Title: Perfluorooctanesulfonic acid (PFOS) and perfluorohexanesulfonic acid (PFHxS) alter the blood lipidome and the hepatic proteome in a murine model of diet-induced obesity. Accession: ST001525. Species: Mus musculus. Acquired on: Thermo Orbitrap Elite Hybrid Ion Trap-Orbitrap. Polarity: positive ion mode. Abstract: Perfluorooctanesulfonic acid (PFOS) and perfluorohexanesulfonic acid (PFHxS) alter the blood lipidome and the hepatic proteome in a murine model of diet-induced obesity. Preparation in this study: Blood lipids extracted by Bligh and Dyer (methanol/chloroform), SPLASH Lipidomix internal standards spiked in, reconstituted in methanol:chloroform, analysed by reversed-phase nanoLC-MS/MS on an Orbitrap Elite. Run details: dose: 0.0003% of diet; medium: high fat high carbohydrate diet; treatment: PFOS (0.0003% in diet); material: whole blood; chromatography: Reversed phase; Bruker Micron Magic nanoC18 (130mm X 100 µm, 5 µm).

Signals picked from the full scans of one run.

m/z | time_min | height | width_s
355.339 | 48.51 | 3.7e3 | 46
429.737 | 48.51 | 3.1e3 | 63
429.599 | 48.51 | 2.9e3 | 25
421.992 | 48.51 | 2.4e3 | 42
354.646 | 48.51 | 2.1e3 | 25
428.479 | 48.58 | 1.9e3 | 21
354.806 | 48.65 | 2.8e3 | 29
371.367 | 48.72 | 4.2e3 | 66
429.704 | 48.72 | 3.4e3 | 17
354.193 | 48.72 | 3.1e3 | 33
428.491 | 48.72 | 2.4e3 | 42
428.648 | 48.79 | 2.7e3 | 54
639.071 | 48.86 | 5.1e3 | 62
567.069 | 48.86 | 3.5e3 | 170
1225.339 | 49.00 | 6.3e3 | 21
671.153 | 49.00 | 5.3e3 | 46
1026.236 | 49.00 | 5.0e3 | 37
383.044 | 49.00 | 3.9e3 | 100
1063.230 | 49.00 | 3.1e3 | 37
493.049 | 49.07 | 5.2e3 | 58
879.196 | 49.07 | 4.8e3 | 50
860.202 | 49.07 | 4.2e3 | 41
737.471 | 49.07 | 3.1e3 | 37
640.090 | 49.14 | 7.1e3 | 38
582.102 | 49.14 | 5.3e3 | 54
946.200 | 49.14 | 4.9e3 | 41
1339.340 | 49.14 | 4.7e3 | 25
859.148 | 49.14 | 4.4e3 | 37
1173.256 | 49.14 | 3.7e3 | 42
1007.723 | 49.14 | 3.6e3 | 29
612.163 | 49.14 | 2.8e3 | 37
366.013 | 49.14 | 2.6e3 | 29
403.981 | 49.20 | 7.3e3 | 288
507.084 | 49.20 | 6.4e3 | 62
487.076 | 49.20 | 5.4e3 | 62
488.082 | 49.20 | 4.6e3 | 62
443.141 | 49.20 | 4.1e3 | 62
714.091 | 49.20 | 3.0e3 | 33
428.739 | 49.28 | 6.0e3 | 75
397.383 | 49.28 | 3.4e3 | 96
536.967 | 49.28 | 3.3e3 | 175
565.053 | 49.34 | 4.3e3 | 58
714.109 | 49.34 | 3.2e3 | 58
641.635 | 49.48 | 6.1e3 | 62
504.594 | 49.48 | 3.4e3 | 33
582.120 | 49.48 | 2.5e3 | 21
449.114 | 50.48 | 6.8e3 | 53
750.542 | 50.69 | 6.5e3 | 46
718.537 | 50.83 | 7.0e3 | 37
740.520 | 50.83 | 6.4e3 | 37
812.670 | 51.04 | 6.3e3 | 29
814.558 | 51.04 | 6.3e3 | 42
573.428 | 51.04 | 5.2e3 | 33
623.410 | 51.04 | 5.0e3 | 33
716.520 | 51.04 | 4.5e3 | 20
798.562 | 51.11 | 4.5e3 | 33
746.604 | 51.11 | 4.0e3 | 24
812.541 | 51.18 | 6.2e3 | 42
746.568 | 51.18 | 6.0e3 | 37
689.558 | 51.18 | 4.1e3 | 16
858.583 | 51.18 | 4.0e3 | 25
832.511 | 51.18 | 3.8e3 | 21
603.535 | 51.24 | 7.3e3 | 46
629.551 | 51.24 | 7.1e3 | 33
731.605 | 51.24 | 6.9e3 | 37
411.093 | 51.24 | 6.6e3 | 17
605.552 | 51.24 | 6.3e3 | 90
653.549 | 51.24 | 6.1e3 | 84
759.636 | 51.24 | 5.4e3 | 29
754.537 | 51.24 | 4.9e3 | 29
601.520 | 51.24 | 4.9e3 | 33
833.585 | 51.24 | 4.8e3 | 33
552.507 | 51.24 | 4.3e3 | 24
816.646 | 51.24 | 4.2e3 | 17
523.472 | 51.24 | 3.9e3 | 29
664.418 | 51.24 | 3.7e3 | 17
838.557 | 51.24 | 3.7e3 | 29
690.505 | 51.24 | 3.7e3 | 17
522.355 | 51.24 | 3.6e3 | 25
651.533 | 51.24 | 3.5e3 | 86
353.267 | 51.31 | 6.6e3 | 34
371.367 | 51.31 | 6.1e3 | 57
393.297 | 51.31 | 5.8e3 | 58
552.331 | 51.31 | 4.4e3 | 75
371.162 | 51.45 | 6.6e3 | 50
360.062 | 51.45 | 2.5e3 | 38
362.024 | 51.45 | 1.1e3 | 41
385.178 | 51.52 | 4.1e3 | 55
367.336 | 51.52 | 2.2e3 | 41
368.388 | 51.52 | 1.4e3 | 38
389.305 | 51.52 | 1.3e3 | 37
389.251 | 51.52 | 1.2e3 | 33
439.203 | 51.52 | 1.1e3 | 26
392.292 | 51.67 | 1.4e3 | 41
491.301 | 51.75 | 1.6e3 | 16
602.523 | 51.75 | 1.2e3 | 46
354.347 | 51.82 | 3.2e3 | 28
404.961 | 51.82 | 2.0e3 | 46
652.194 | 51.93 | 3.2e3 | 97
363.196 | 51.93 | 2.2e3 | 55
690.469 | 51.93 | 1.3e3 | 66
576.506 | 51.93 | 1.2e3 | 59
359.239 | 51.93 | 9.8e2 | 24
430.913 | 52.00 | 4.2e3 | 55
433.089 | 52.00 | 3.1e3 | 37
439.342 | 52.00 | 1.8e3 | 63
580.360 | 52.00 | 1.7e3 | 57
639.215 | 52.00 | 1.5e3 | 50
518.321 | 52.00 | 1.1e3 | 30
357.146 | 52.07 | 4.0e3 | 25
594.377 | 52.07 | 2.4e3 | 57
599.254 | 52.07 | 1.8e3 | 61
633.580 | 52.07 | 1.7e3 | 63
815.561 | 52.07 | 1.4e3 | 80
837.234 | 52.07 | 1.1e3 | 60
550.386 | 52.14 | 3.7e3 | 57
544.339 | 52.14 | 2.6e3 | 30
653.194 | 52.14 | 1.7e3 | 100
732.608 | 52.14 | 1.7e3 | 79
626.521 | 52.14 | 1.3e3 | 52
650.438 | 52.22 | 4.6e3 | 62
630.553 | 52.22 | 3.4e3 | 52
649.517 | 52.22 | 1.8e3 | 70
836.542 | 52.22 | 1.8e3 | 79
677.297 | 52.22 | 1.8e3 | 84
647.501 | 52.22 | 1.5e3 | 65
487.279 | 52.22 | 1.5e3 | 82
836.599 | 52.22 | 1.3e3 | 22
788.542 | 52.22 | 1.3e3 | 66
800.578 | 52.22 | 1.2e3 | 70
548.358 | 52.22 | 1.2e3 | 57
650.402 | 52.22 | 1.2e3 | 57
911.561 | 52.22 | 1.1e3 | 56
636.387 | 52.22 | 9.8e2 | 32
655.315 | 52.29 | 5.8e3 | 62
560.871 | 52.29 | 1.8e3 | 65
633.148 | 52.29 | 1.7e3 | 24
559.131 | 52.29 | 1.6e3 | 20
591.359 | 52.29 | 1.2e3 | 38
628.193 | 52.29 | 1.1e3 | 15
497.343 | 52.37 | 1.8e3 | 75
640.158 | 52.37 | 1.4e3 | 15
848.563 | 52.37 | 1.4e3 | 63
654.124 | 52.37 | 1.3e3 | 64
527.379 | 52.37 | 1.1e3 | 24
820.209 | 52.37 | 1.1e3 | 75
623.316 | 52.43 | 6.3e3 | 88
505.088 | 52.43 | 4.5e3 | 66
599.504 | 52.43 | 3.7e3 | 57
424.897 | 52.43 | 3.2e3 | 75
399.096 | 52.43 | 3.1e3 | 24
504.344 | 52.43 | 2.5e3 | 70
491.302 | 52.43 | 2.4e3 | 29
542.120 | 52.43 | 1.6e3 | 60
621.299 | 52.43 | 1.3e3 | 62
716.521 | 52.43 | 1.2e3 | 46
635.384 | 52.43 | 1.1e3 | 15
859.588 | 52.43 | 1.0e3 | 75
459.906 | 52.47 | 5.1e3 | 53
636.423 | 52.47 | 2.7e3 | 54
565.314 | 52.47 | 2.3e3 | 42
816.574 | 52.47 | 1.7e3 | 62
813.545 | 52.47 | 1.5e3 | 84
554.854 | 52.47 | 1.3e3 | 51
719.568 | 52.47 | 1.3e3 | 57
833.515 | 52.47 | 1.1e3 | 29
908.238 | 52.55 | 5.7e3 | 66
676.311 | 52.55 | 4.8e3 | 50
760.201 | 52.55 | 3.5e3 | 71
834.219 | 52.55 | 1.5e3 | 42
774.564 | 52.55 | 1.2e3 | 63
808.512 | 52.55 | 1.1e3 | 27
686.182 | 52.55 | 1.0e3 | 34
873.200 | 52.62 | 6.9e3 | 72
808.569 | 52.62 | 3.5e3 | 63
983.278 | 52.62 | 3.2e3 | 64
1294.362 | 52.62 | 2.7e3 | 51
510.108 | 52.62 | 2.4e3 | 42
666.210 | 52.62 | 2.2e3 | 84
909.545 | 52.62 | 1.7e3 | 87
934.220 | 52.62 | 1.4e3 | 71
639.282 | 52.62 | 1.4e3 | 58
887.564 | 52.62 | 1.3e3 | 37
877.198 | 52.62 | 1.2e3 | 54
596.137 | 52.62 | 1.2e3 | 54
362.025 | 52.62 | 1.0e3 | 27
1054.296 | 52.62 | 1.0e3 | 45
1043.265 | 52.62 | 9.0e2 | 35
1023.217 | 52.62 | 8.4e2 | 45
1220.344 | 52.70 | 6.7e3 | 69
477.917 | 52.70 | 2.1e3 | 66
1056.273 | 52.70 | 1.7e3 | 75
1226.300 | 52.70 | 1.4e3 | 32
1263.323 | 52.70 | 1.3e3 | 62
834.584 | 52.70 | 1.1e3 | 45
1370.382 | 52.70 | 1.1e3 | 29
802.181 | 52.70 | 1.1e3 | 38
399.080 | 52.70 | 9.8e2 | 41
572.865 | 52.70 | 8.5e2 | 45
836.198 | 52.70 | 8.1e2 | 41
951.217 | 52.77 | 1.5e3 | 56
500.933 | 52.82 | 3.6e3 | 51
595.881 | 52.82 | 1.3e3 | 63
1019.218 | 52.82 | 8.0e2 | 24
912.146 | 52.82 | 7.6e2 | 29
727.143 | 52.86 | 1.2e3 | 87
473.146 | 52.86 | 6.2e2 | 16
436.890 | 52.92 | 2.5e3 | 54
454.901 | 52.92 | 2.4e3 | 107
1225.299 | 52.92 | 1.2e3 | 30
476.003 | 53.07 | 7.3e2 | 36
403.904 | 53.07 | 6.6e2 | 21
889.580 | 53.10 | 6.9e2 | 60
1153.322 | 53.10 | 6.2e2 | 19
583.324 | 53.12 | 3.5e3 | 127
861.604 | 53.12 | 6.7e2 | 50
728.144 | 53.17 | 8.9e2 | 29
807.207 | 53.17 | 8.8e2 | 23
645.299 | 53.17 | 7.5e2 | 55
711.112 | 53.17 | 7.4e2 | 18
670.174 | 53.17 | 6.4e2 | 51
393.086 | 53.22 | 5.2e3 | 19
601.089 | 53.22 | 1.4e3 | 19
471.131 | 53.26 | 5.0e3 | 19
616.176 | 53.30 | 6.1e2 | 41
451.165 | 53.37 | 1.5e3 | 22
806.206 | 53.57 | 1.0e3 | 47
572.865 | 53.57 | 7.7e2 | 24
497.343 | 53.64 | 6.5e2 | 44
818.590 | 53.69 | 6.3e2 | 19
601.335 | 53.75 | 1.7e3 | 97
435.309 | 53.75 | 1.4e3 | 125
584.328 | 53.75 | 1.2e3 | 109
437.193 | 53.75 | 9.4e2 | 60
411.094 | 53.75 | 6.2e2 | 51
426.291 | 53.83 | 6.4e2 | 30
357.147 | 53.85 | 6.4e2 | 19
602.338 | 53.85 | 6.1e2 | 33
628.195 | 53.88 | 6.6e2 | 23
470.873 | 53.88 | 6.2e2 | 51
371.316 | 54.07 | 9.8e2 | 59
1294.365 | 54.07 | 6.1e2 | 14
433.083 | 54.12 | 7.3e2 | 36
485.113 | 54.22 | 6.1e2 | 51
432.885 | 54.33 | 2.7e3 | 31
434.882 | 54.33 | 1.1e3 | 18
430.888 | 54.35 | 3.6e3 | 11
391.284 | 54.35 | 1.2e3 | 24
359.240 | 54.65 | 6.1e2 | 26
516.905 | 54.67 | 6.1e2 | 22
451.774 | 54.72 | 6.3e2 | 16
391.284 | 54.81 | 1.0e3 | 6
